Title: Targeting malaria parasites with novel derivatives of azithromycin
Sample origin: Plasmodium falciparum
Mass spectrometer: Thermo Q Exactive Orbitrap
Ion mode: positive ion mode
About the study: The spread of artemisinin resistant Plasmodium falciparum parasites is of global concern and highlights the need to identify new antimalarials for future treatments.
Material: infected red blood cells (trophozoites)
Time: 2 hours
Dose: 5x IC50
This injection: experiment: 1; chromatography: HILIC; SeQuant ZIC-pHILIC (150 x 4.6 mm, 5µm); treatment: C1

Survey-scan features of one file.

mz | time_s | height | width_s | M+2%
294.206 | 196 | 2.9e4 | 16 | -
188.032 | 196 | 2.8e4 | 6 | -
380.874 | 197 | 1.2e5 | 169 | -
862.811 | 197 | 4.2e4 | 15 | -
769.811 | 197 | 2.9e4 | 12 | -
727.818 | 197 | 2.8e4 | 7 | -
446.845 | 198 | 1.5e5 | 112 | -
413.859 | 198 | 5.1e4 | 37 | -
738.810 | 198 | 4.4e4 | 39 | -
373.233 | 198 | 4.4e4 | 17 | -
227.138 | 198 | 3.3e4 | 16 | -
349.265 | 198 | 3.3e4 | 11 | -
413.791 | 198 | 2.9e4 | 10 | -
517.865 | 198 | 2.7e4 | 8 | -
705.838 | 199 | 6.0e4 | 40 | -
1030.776 | 199 | 3.5e4 | 61 | -
340.203 | 199 | 3.4e4 | 31 | -
173.081 | 199 | 3.2e4 | 66 | -
215.129 | 199 | 2.9e4 | 6 | -
676.811 | 199 | 2.8e4 | 8 | -
716.829 | 200 | 1.3e5 | 108 | -
884.793 | 200 | 7.7e4 | 98 | -
654.829 | 200 | 6.8e4 | 81 | -
831.810 | 200 | 3.6e4 | 9 | -
118.086 | 200 | 2.8e4 | 11 | -
167.034 | 200 | 2.7e4 | 14 | -
272.233 | 200 | 2.7e4 | 5 | -
1136.741 | 200 | 2.6e4 | 30 | -
1010.764 | 200 | 2.6e4 | 10 | -
632.848 | 201 | 1.4e5 | 115 | -
758.820 | 201 | 5.3e4 | 20 | -
601.847 | 201 | 4.1e4 | 15 | -
453.258 | 201 | 2.5e4 | 18 | -
738.622 | 202 | 3.1e4 | 5 | -
249.157 | 202 | 2.7e4 | 17 | -
177.091 | 203 | 2.6e4 | 5 | -
453.449 | 204 | 3.2e4 | 20 | -
702.494 | 206 | 5.3e4 | 68 | -
413.288 | 206 | 4.1e4 | 31 | -
961.455 | 206 | 3.3e4 | 6 | -
